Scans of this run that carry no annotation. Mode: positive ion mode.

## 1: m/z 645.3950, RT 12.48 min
117.0890 14
131.0752 12
193.0833 15
200.1449 12
280.1471 11
281.1872 13
306.9104 13
322.0367 14
421.9977 14
434.8138 12
486.0444 13
487.3470 12
519.1812 17
546.3394 22
558.4554 20
563.3726 20
585.4515 15
611.9056 11
612.4027 55
612.9280 50
627.3917 21
645.4012 100

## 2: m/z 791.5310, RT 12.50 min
184.0770 71
211.8396 38
236.0917 39
404.3195 41
407.1198 30
408.7348 52
426.8661 32
428.0345 46
462.3128 68
473.3864 100
489.3603 29
507.3595 36
522.3789 33
547.3276 42
563.3891 29
571.4833 38
575.4331 32
649.4584 48
675.4341 61
735.9839 43
745.4711 33
784.0020 35

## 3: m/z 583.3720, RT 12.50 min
87.0515 46
133.0888 100
163.1465 58
197.1287 48
198.9256 46
209.1942 38
215.1545 38
223.2023 52
226.9505 46
266.0605 40
286.9204 46
288.9926 46
351.2147 63
360.1872 50
431.3207 71
460.3932 46
470.3683 48
475.3345 52
479.3642 46
520.4376 87
525.3652 48
543.2682 40

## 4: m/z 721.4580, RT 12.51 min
97.0736 46
115.0732 40
133.0823 48
137.1147 90
179.0378 52
231.0587 46
233.1785 60
267.0179 46
292.1109 40
362.3014 48
390.2547 83
419.3166 52
427.0418 54
471.3892 100
500.4510 48
561.4487 50
570.0263 52
597.3912 48
604.8553 52
612.0154 73
658.3396 65
679.2467 60

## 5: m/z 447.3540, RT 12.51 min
100.1039 11
101.1166 9
109.1099 43
124.1075 21
135.1151 8
145.9747 8
147.1170 9
152.0784 8
177.1659 9
183.0242 8
192.9946 13
207.0283 21
255.1608 9
280.8230 9
334.3306 8
357.0187 11
387.2164 9
405.2202 8
405.3068 8
406.2765 11
407.2770 11
447.3589 100

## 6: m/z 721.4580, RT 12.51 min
80.0230 34
116.0888 100
133.0847 33
251.1184 41
310.1672 39
347.2308 47
348.2501 31
431.3707 37
461.2608 37
565.3921 37
623.4552 31
633.5102 66
639.9792 40
640.5568 30
655.2261 89
659.4883 30
676.4634 40
680.3243 36
681.4964 30
688.4642 59
699.4681 43
703.5468 34

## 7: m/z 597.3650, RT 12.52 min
108.0904 61
123.1221 61
226.1462 64
233.1799 59
309.3324 68
323.3080 50
328.1667 100
331.1854 52
343.2322 86
376.1943 55
403.3505 45
407.1872 68
429.0903 57
492.4896 61
513.3894 48
515.8785 59
517.4562 45
523.3419 55
535.4333 64
548.0127 55
560.1807 48
579.3719 45

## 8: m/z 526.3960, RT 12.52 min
89.0614 39
101.0611 36
113.0538 17
133.0845 58
133.0914 50
149.9899 25
151.0934 27
192.1661 17
207.0626 18
208.0701 17
276.1579 21
284.1721 26
296.0241 18
310.1707 17
327.1994 17
327.2402 44
333.1869 17
360.2418 18
468.3158 22
485.3720 49
487.3188 21
526.3976 100

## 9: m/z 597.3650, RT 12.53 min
137.0999 53
151.0736 35
203.1449 39
219.1740 46
273.1114 54
287.1165 35
290.9709 42
294.3158 33
297.2882 67
367.2709 47
389.3307 53
438.8214 49
440.3199 51
467.9514 61
471.2598 44
503.4617 37
511.3196 40
511.3390 100
568.3037 58
570.3217 86
579.5836 33
580.4186 42

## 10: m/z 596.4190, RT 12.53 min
110.1070 81
121.1076 100
137.0575 54
151.1466 62
163.1482 54
179.1086 81
203.1246 57
267.1133 54
271.0562 54
291.2256 59
305.1730 65
305.2401 51
342.0218 68
342.9903 62
343.1248 54
360.2268 100
376.1336 89
397.2843 68
455.2157 57
505.3089 68
536.3690 73
555.4557 81

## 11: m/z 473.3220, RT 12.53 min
64.9819 41
127.1140 59
151.1486 38
199.8940 36
207.1413 35
208.1100 39
216.1810 45
262.1878 32
274.1647 38
291.1933 32
331.3367 86
386.2581 38
392.2553 36
398.3845 36
414.3922 100
427.3546 52
432.3425 44
433.3150 42
433.3299 32
433.3625 36
446.2174 38
456.3852 45

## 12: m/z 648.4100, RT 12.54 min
59.0499 13
175.1447 15
315.0105 41
323.1860 29
341.0371 12
343.2894 14
361.2315 14
369.1303 12
375.3190 13
475.3148 13
475.3750 17
483.6863 21
551.2048 24
587.4950 12
587.5424 12
604.5064 13
608.3788 12
612.3937 23
626.0129 28
631.4559 12
641.7428 13
648.4034 100

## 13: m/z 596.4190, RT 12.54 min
215.1473 100
217.1664 38
255.0502 32
273.1176 32
287.0741 33
314.2584 98
316.2108 33
322.3018 79
357.2386 48
362.2003 38
362.3049 38
408.2862 35
424.2904 37
431.3222 48
437.3322 40
439.3062 84
449.3296 37
466.3526 38
538.3649 38
561.5164 32
574.3889 35
578.6007 35

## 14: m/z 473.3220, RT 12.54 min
109.0986 35
123.0827 58
192.0770 44
205.0701 60
221.1943 46
231.0692 35
235.0493 49
250.0350 35
259.0992 39
259.1213 33
292.9473 47
297.1138 40
304.1339 35
331.1447 37
332.1554 46
373.2647 35
402.7586 60
432.3011 35
432.3413 44
433.1594 54
433.1995 33
433.2419 100

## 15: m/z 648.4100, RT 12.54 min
176.0754 22
181.0800 25
222.1549 33
247.1697 32
326.1499 32
339.9668 32
415.2506 22
437.5027 26
475.4214 33
503.4928 22
512.7609 22
523.4592 23
525.0889 26
532.4000 22
546.9478 22
548.3823 28
549.3519 26
563.3885 30
590.4437 24
592.3156 33
636.1672 28
648.4166 100

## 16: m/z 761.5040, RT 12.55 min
131.0719 18
185.0769 36
267.0835 20
274.7911 19
373.2877 22
375.1275 27
389.1393 19
444.3301 20
456.9689 20
563.3808 21
589.4484 24
598.3947 30
635.3280 21
642.8751 23
646.7294 21
650.4828 24
677.1318 21
687.5411 20
688.4286 20
714.6442 19
726.4056 23
761.5034 100

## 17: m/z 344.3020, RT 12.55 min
79.0505 40
107.9655 52
118.0701 62
121.0964 42
128.0403 50
132.9777 36
136.1118 36
149.1197 48
159.1145 44
161.0750 36
174.0956 62
175.0566 100
195.1166 44
203.1808 72
203.1916 38
219.1037 44
234.2271 40
249.1694 86
255.2251 40
263.1777 62
303.0850 38
344.2977 52

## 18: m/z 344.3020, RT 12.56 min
69.0710 28
93.0691 31
103.0166 49
116.0512 29
126.9717 38
137.0481 33
161.0663 26
173.0984 38
203.1702 25
204.1799 60
205.1230 25
213.1629 32
217.0405 31
222.0992 33
233.0434 26
260.1476 31
261.2004 100
271.0989 25
282.0679 53
291.1933 26
317.2332 35
327.2593 29

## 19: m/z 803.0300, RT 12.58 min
128.0645 5
131.1118 4
201.1118 4
237.1485 4
239.2297 8
256.1674 4
269.1462 4
449.3129 4
466.3941 4
470.1503 5
476.3006 4
574.1628 5
574.4377 4
580.8453 4
602.4205 4
603.5013 4
622.0960 5
630.3765 4
663.9432 12
698.8568 4
786.5652 6
803.0331 100

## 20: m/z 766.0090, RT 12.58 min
115.0768 11
133.0823 4
142.1659 5
182.1208 4
247.1205 4
262.9402 4
325.1143 4
371.1024 9
389.2888 4
401.1850 7
528.8912 9
598.3365 10
598.3538 4
603.4003 4
609.8452 17
646.4806 4
664.4935 4
665.4452 4
691.3581 4
695.3770 4
703.5619 4
766.0038 100

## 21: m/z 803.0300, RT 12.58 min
123.0411 5
145.1005 5
204.1279 5
293.2013 5
315.1989 12
360.2064 9
404.0423 9
404.3037 6
431.3560 6
465.0521 6
467.2609 6
475.0689 6
479.5018 11
515.0992 5
578.2642 5
616.5477 6
657.4824 7
662.5045 5
700.6494 5
774.5480 6
785.5594 7
803.0212 100

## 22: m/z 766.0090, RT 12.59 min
173.1193 70
198.9781 46
243.1477 80
288.2584 78
352.2831 70
442.4007 78
453.2262 98
477.2804 50
490.3508 50
505.4264 60
598.3546 100
599.3345 58
614.0040 92
614.7067 82
636.3781 46
662.5278 48
669.4359 56
706.3724 52
706.4933 62
730.6225 48
744.4899 76
754.1928 46

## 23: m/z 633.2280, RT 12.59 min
220.1743 44
246.1209 44
257.1227 45
294.1496 71
306.2376 45
312.1306 58
332.2713 44
343.3082 51
349.3780 42
363.2822 55
363.8381 55
403.2058 78
449.3318 80
473.2909 40
491.3026 93
511.3091 100
517.3842 42
520.9022 42
531.2701 49
573.4429 51
603.4835 45
617.1378 60

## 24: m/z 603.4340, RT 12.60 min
99.0442 17
178.0941 17
223.0870 11
249.1551 12
324.1110 14
335.2595 14
363.2097 11
377.1076 11
391.1493 27
419.3532 10
439.2717 17
471.4188 12
503.3190 14
505.3611 13
515.4372 10
516.4828 67
543.4027 13
543.4264 21
544.3690 11
567.5499 10
584.2530 19
603.4324 100

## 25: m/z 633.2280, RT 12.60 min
112.0798 44
195.0697 71
212.1224 55
249.1876 33
291.1653 42
296.0408 33
333.1985 56
399.2789 100
405.2875 33
443.3566 53
454.0962 40
498.1668 82
519.8201 37
533.4460 56
551.9842 41
559.4934 36
561.8698 55
577.4149 36
588.2090 40
593.3050 38
619.8799 55
622.0318 38

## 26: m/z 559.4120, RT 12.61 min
89.0207 16
123.1183 16
181.1492 14
197.0716 26
215.1407 15
222.8758 14
262.1354 14
269.1389 16
291.2272 14
308.2626 17
325.9749 16
329.1906 16
359.3075 20
361.2784 18
448.6574 38
497.4346 24
499.4169 23
501.4391 26
519.2550 30
524.4230 19
541.3852 19
552.0030 100

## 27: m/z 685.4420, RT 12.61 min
117.0582 31
265.2459 19
272.9843 38
273.2292 20
293.2524 26
294.0876 26
303.7079 20
326.2096 25
395.2183 26
454.4240 53
494.3342 29
506.2140 23
524.2043 38
571.9283 23
573.4434 30
574.7735 40
581.4432 24
604.0172 30
628.2990 18
639.9093 26
651.4523 44
685.4338 100

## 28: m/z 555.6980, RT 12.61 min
89.0618 64
115.9701 45
116.0714 38
133.0799 38
135.0831 55
169.0908 75
200.1380 43
219.0926 49
223.1500 62
251.2400 100
368.1922 42
457.3045 47
463.2625 40
475.2874 38
498.3576 72
506.0200 62
515.4287 47
525.3597 47
527.3641 57
537.3323 42
538.4087 58
539.3722 47

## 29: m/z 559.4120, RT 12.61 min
109.0685 7
115.0657 7
147.0444 9
222.1441 10
222.1581 11
235.1263 15
276.1806 9
298.1176 13
303.1579 8
307.2416 11
387.3822 7
392.1872 7
399.1548 9
410.7622 10
445.3837 19
446.3145 10
467.3549 8
471.4126 15
499.3786 8
503.3779 9
516.4579 17
559.4179 100

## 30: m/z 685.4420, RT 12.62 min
223.9905 8
233.1730 7
250.0626 8
319.1355 11
342.0233 7
351.2307 10
429.2086 7
429.2608 6
447.7346 10
457.3141 8
459.2809 7
460.1430 7
536.9476 7
575.8207 8
602.3657 6
603.9567 14
608.4030 6
639.1851 10
641.3395 6
645.3268 7
668.6126 9
685.4484 100

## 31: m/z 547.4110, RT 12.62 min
109.0989 5
111.0859 10
174.0275 6
213.1055 6
262.1867 11
298.1487 15
301.1514 9
354.1503 6
431.2808 10
448.3029 9
451.3409 7
458.9987 9
460.4337 6
461.3235 26
463.4095 7
472.8182 6
489.3909 7
529.4702 6
530.4166 6
530.5204 7
530.5381 7
547.4073 100

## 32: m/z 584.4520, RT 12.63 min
143.0931 100
237.1456 39
250.1745 53
275.1556 36
284.2060 40
306.2097 36
313.1554 31
323.2100 43
342.1705 34
353.1519 36
371.2268 31
371.2413 61
383.1010 39
428.3413 33
470.2690 31
516.0082 34
527.3864 33
539.4045 31
547.0343 31
562.3724 86
566.5203 40
578.6151 39

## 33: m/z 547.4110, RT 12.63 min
117.9635 62
129.0118 29
149.1008 100
177.1610 28
196.0661 51
217.1172 40
224.1576 43
226.0852 29
243.1095 46
277.9714 38
310.1700 35
344.8863 32
346.2838 53
349.2006 50
427.2899 33
443.3841 28
443.7414 32
448.2314 31
459.3929 32
507.3693 68
510.3206 32
529.3782 39

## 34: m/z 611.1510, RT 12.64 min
133.0760 23
147.0730 20
192.1978 14
205.1992 49
231.0628 20
245.1378 21
252.9205 21
254.0481 16
267.0077 28
337.2893 29
342.1829 24
352.1497 17
355.0657 100
356.0525 15
356.0687 42
467.3504 30
468.3080 15
476.2089 19
478.3918 19
485.1231 21
525.3603 15
554.3197 16

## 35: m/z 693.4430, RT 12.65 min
164.0807 11
181.0930 9
217.1231 14
250.0597 19
335.1368 11
337.2661 10
347.0067 14
350.4027 11
424.0509 13
520.2620 17
562.4153 14
597.4811 21
605.4777 12
615.4502 22
633.1345 18
634.1472 18
636.1492 18
648.3411 10
660.3920 10
664.4802 12
675.5594 17
693.4386 100

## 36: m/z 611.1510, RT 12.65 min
100.1097 45
115.0770 55
123.0764 68
173.0892 45
189.0555 55
198.1572 50
205.1268 73
207.0236 48
223.0706 61
274.8750 59
323.1766 48
325.2223 73
355.0741 49
371.2329 55
471.2008 82
481.3379 55
530.9991 57
566.2882 48
570.3239 95
570.4268 64
579.1324 59
582.5964 100

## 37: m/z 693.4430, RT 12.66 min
293.6759 67
309.2772 83
368.1607 64
371.1247 56
448.3488 69
469.3451 100
477.3587 56
487.7567 72
528.2772 58
533.3700 64
537.2990 64
613.4322 58
633.5085 72
634.1027 69
634.1556 61
634.1803 58
634.5220 83
635.6142 69
636.1502 64
637.1513 72
656.4654 67
688.7808 58

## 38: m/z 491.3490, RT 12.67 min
88.0802 61
123.0466 65
154.9719 49
161.1355 51
176.1414 45
176.9938 75
201.1046 93
273.1896 57
304.2742 67
379.1659 45
385.2300 49
409.2083 73
409.2568 55
414.2968 55
417.2343 65
423.2342 89
431.3477 57
451.2561 49
451.2682 100
451.3047 79
452.3260 55
474.4009 87

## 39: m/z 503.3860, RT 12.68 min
119.0935 13
135.0777 8
205.1477 8
297.2673 8
303.1122 8
316.1598 9
338.3498 9
381.7882 8
400.3202 9
404.2828 28
416.4028 9
421.2430 8
430.3778 11
441.4014 13
443.3815 8
448.3565 10
463.1783 7
463.2925 15
463.3068 34
464.3003 9
486.3952 8
503.3848 100

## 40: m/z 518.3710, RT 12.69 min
112.0208 21
113.1340 19
129.0140 15
129.0195 20
139.0066 16
147.0815 12
157.0080 12
157.0224 21
175.0245 21
177.1717 17
217.1908 11
231.0854 25
251.1248 13
322.2146 13
341.0211 15
349.2661 12
354.9303 11
417.3774 15
474.3365 15
482.4012 10
505.4676 11
518.3771 100

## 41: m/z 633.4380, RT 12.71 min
193.1168 37
208.0906 42
267.2413 37
303.9178 78
356.7509 37
371.9400 40
389.2473 40
442.2872 54
445.3307 55
459.3787 78
476.4248 42
492.4223 100
502.3555 46
505.4221 92
513.4494 91
517.4482 78
521.3380 46
530.2510 42
538.4333 43
583.2759 40
588.4489 43
622.2408 38

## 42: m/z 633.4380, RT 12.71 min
193.0864 53
208.0926 35
238.0698 33
239.0930 37
265.1099 58
293.1792 43
301.2098 33
317.2736 47
343.0626 57
391.2967 100
417.3619 37
498.3636 40
501.4125 37
519.3724 35
532.4330 40
566.4560 42
569.5257 38
573.4470 38
587.3907 70
603.4759 40
604.9079 73
610.3721 35

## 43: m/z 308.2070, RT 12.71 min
69.0702 17
91.0572 26
98.9827 36
98.9879 17
99.0544 16
109.0658 20
121.0988 21
157.0320 30
163.0810 100
185.9823 20
195.1050 17
222.1284 37
223.0966 19
225.1487 19
241.0467 28
251.1269 19
251.1758 92
277.1822 17
278.1991 30
279.0925 19
293.1237 37
294.2167 22

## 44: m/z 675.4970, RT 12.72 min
71.0878 43
222.1580 39
237.1407 30
263.0705 33
265.1123 22
321.3180 25
363.6623 32
417.3163 22
429.3792 60
473.3375 28
503.4062 24
511.3122 28
518.4277 25
535.4787 52
577.3528 22
616.4769 23
640.3943 25
640.9480 56
641.4268 100
641.4584 100
642.9961 29
658.5234 37

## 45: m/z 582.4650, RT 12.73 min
97.0999 14
100.1139 12
123.0784 12
152.1105 31
153.1185 15
153.1253 13
167.0365 24
167.1107 16
175.1141 12
257.2620 15
303.2066 13
305.2535 41
359.2005 13
363.2796 13
401.2039 100
408.9799 15
419.3082 19
456.0208 13
500.9687 13
555.3408 12
564.4719 25
582.4576 27

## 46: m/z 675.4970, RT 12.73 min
275.2404 48
281.1003 28
293.1696 30
301.2881 27
306.2905 32
319.3040 39
399.0644 56
417.3530 29
462.2958 48
487.3376 38
495.2832 28
505.3863 34
548.0175 52
562.3928 28
583.3344 47
589.4031 28
618.4714 29
619.3890 30
635.0370 100
640.4493 32
641.4253 52
641.9296 28

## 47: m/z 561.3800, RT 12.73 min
127.0770 31
264.2557 51
277.2124 27
283.2647 52
310.2006 27
357.2166 27
365.2451 59
379.0373 36
432.2398 27
433.3687 38
441.2671 66
457.3610 26
463.3063 30
473.4416 46
474.3230 27
503.3924 43
515.4516 33
516.4515 41
520.3617 100
521.3254 55
525.4870 36
544.2844 53

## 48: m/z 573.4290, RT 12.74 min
100.1101 48
140.0734 38
203.0272 17
215.1836 17
229.0881 38
283.1888 19
284.8670 16
285.2211 17
326.3418 17
348.9566 18
373.1027 18
427.3003 17
449.4095 24
471.3345 22
471.4222 26
473.3997 44
485.4399 100
486.4369 24
499.3987 22
511.4392 35
555.4909 23
565.7893 17

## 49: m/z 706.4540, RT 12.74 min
208.1424 4
281.1430 4
337.2480 4
351.2453 4
361.2655 4
384.2196 4
408.2805 6
429.2118 4
449.2899 4
455.3148 7
461.3921 6
489.4378 5
518.3893 5
520.4451 5
579.2941 6
607.5140 5
634.6964 5
647.4395 14
647.5063 5
665.4435 7
670.4510 6
706.4594 100

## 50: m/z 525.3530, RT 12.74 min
127.0730 40
127.0984 48
133.0860 99
133.0932 100
133.1012 42
138.0957 81
161.1338 63
265.1119 44
275.1696 57
277.1699 52
283.1684 42
301.0629 46
301.2133 50
332.2987 63
395.1884 50
409.2672 46
417.7624 44
441.1842 67
444.4017 52
444.8725 53
459.2007 48
485.3322 71

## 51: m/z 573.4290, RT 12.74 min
104.9898 28
109.1054 25
134.0911 24
160.9576 23
175.0373 24
185.1166 23
219.1612 23
235.1002 36
237.2374 28
310.2429 31
351.2108 24
419.3941 48
445.3744 54
459.3932 25
466.2953 29
485.4330 100
485.4457 40
497.4583 24
499.3557 30
515.2521 27
532.0925 24
555.4382 59

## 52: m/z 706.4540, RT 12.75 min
117.0933 33
195.1372 62
205.8810 36
248.1770 39
255.0890 39
302.1513 39
390.0589 29
396.6771 32
438.8843 32
486.2587 100
516.1158 37
634.9108 29
643.5800 34
645.4975 33
648.5424 32
657.4103 28
661.4058 36
670.4326 47
670.4537 29
689.1729 38
689.4822 29
690.4557 30

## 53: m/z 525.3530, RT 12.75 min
85.0665 29
89.0605 57
97.0993 40
133.0932 33
183.1732 32
209.1355 43
273.0858 54
276.1277 33
317.2041 29
327.2022 68
328.1656 31
354.9825 33
375.2960 68
423.2015 57
449.4305 47
451.2997 39
452.3212 36
453.1721 35
467.3431 69
467.3608 100
485.3027 62
508.4241 31

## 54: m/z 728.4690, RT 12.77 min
121.0276 4
131.0726 5
144.0760 7
147.0088 5
227.2390 16
232.1278 7
233.1155 5
345.1891 6
349.1720 4
375.2094 4
385.2334 4
487.4663 11
519.3856 4
555.0756 6
563.4509 4
593.8278 4
601.2239 4
612.5435 8
665.4399 4
687.9590 4
693.1602 4
728.4712 100

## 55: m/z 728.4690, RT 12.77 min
103.0165 7
117.0538 6
133.0860 5
159.1491 8
163.0784 8
188.0975 9
210.1020 6
244.1794 9
307.1266 6
307.1976 4
332.2270 5
391.2538 8
391.2813 7
412.9920 12
413.2796 4
540.2552 10
604.6973 6
645.2054 5
692.4356 5
714.0992 5
716.5715 5
728.4694 100

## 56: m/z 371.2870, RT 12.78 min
83.0468 9
93.0988 6
97.1038 6
101.0604 55
111.0455 100
112.0505 5
125.1323 4
127.1428 6
129.0561 93
150.9659 5
153.1538 4
159.1156 4
178.9657 20
219.9906 16
227.1904 8
238.1662 5
255.1235 6
259.2140 4
289.1518 4
299.2673 4
331.0385 4
353.1736 4

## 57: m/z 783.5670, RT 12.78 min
393.2988 100
394.3010 14
413.2670 37
414.2780 11

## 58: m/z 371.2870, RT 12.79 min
71.0792 4
71.0939 8
73.0423 4
83.0420 4
83.0486 14
83.0540 8
84.0584 6
101.0616 54
102.0629 5
111.0449 89
112.0469 11
129.0549 100
132.0813 4
141.1263 4
149.1319 8
175.1361 4
178.9563 4
178.9689 17
203.1409 4
215.9693 4
223.1304 10
334.2278 4

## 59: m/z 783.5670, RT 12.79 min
393.2997 100
394.3049 14
413.2599 19
413.2769 30
414.2709 10
667.4409 3
783.5620 3

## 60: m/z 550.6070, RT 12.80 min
111.1200 39
123.1291 100
133.0982 44
175.1320 33
183.2045 39
200.1435 33
205.2072 75
245.1180 31
266.1202 44
267.1677 30
274.0977 36
389.2488 30
395.9589 33
411.2976 31
423.2296 34
451.3496 30
463.3226 49
468.9554 31
490.3631 33
500.7997 69
532.2637 67

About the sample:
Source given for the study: cover crops
Preparation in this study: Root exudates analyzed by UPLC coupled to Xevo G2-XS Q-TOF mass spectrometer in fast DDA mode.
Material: root exudate
Study: CoverCrop RootExudates LCMS/MS DDA
